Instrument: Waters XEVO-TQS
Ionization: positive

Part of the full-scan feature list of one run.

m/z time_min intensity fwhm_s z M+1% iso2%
298.068 8.59 6.1e6 62 - - -
173.262 8.59 6.1e6 106 - - -
223.020 8.61 3.1e7 69 - - -
222.956 8.61 3.0e7 70 - - -
223.084 8.61 3.0e7 77 - - -
222.891 8.61 2.9e7 70 - - -
222.827 8.61 2.9e7 74 - - -
223.276 8.61 2.8e7 68 - - -
223.340 8.61 2.2e7 73 - - -
297.299 8.61 1.2e7 66 - - -
225.005 8.61 1.1e7 66 - - -
223.660 8.61 7.0e6 78 - - -
223.724 8.61 6.9e6 85 - - -
324.385 8.61 6.7e6 41 - - -
149.055 8.61 6.7e6 101 - - -
299.028 8.61 6.6e6 63 - - -
223.212 8.62 2.9e7 73 - - -
224.236 8.62 7.2e6 73 - - -
148.927 8.62 6.5e6 59 - - -
297.491 8.64 7.8e6 59 - - -
324.257 8.66 8.3e6 32 - - -
323.873 8.66 8.1e6 38 - - -
324.129 8.66 7.6e6 35 - - -
324.001 8.66 7.2e6 47 - - -
149.312 8.66 6.5e6 8 - - -
298.132 8.66 6.2e6 102 - - -
148.735 8.66 6.2e6 35 - - -
324.193 8.67 7.7e6 39 - - -
281.163 8.69 8.2e6 44 - - -
280.779 8.69 7.8e6 71 - - -
324.449 8.69 6.7e6 42 - - -
297.235 8.71 1.5e7 62 - - -
223.532 8.71 8.3e6 57 - - -
324.065 8.71 8.1e6 29 - - -
324.321 8.72 7.1e6 37 - - -
296.659 8.76 9.4e6 63 - - -
280.715 8.76 6.4e6 85 - - -
297.619 8.76 6.2e6 91 - - -
296.979 8.77 1.5e7 71 - - -
281.035 8.77 9.6e6 27 - - -
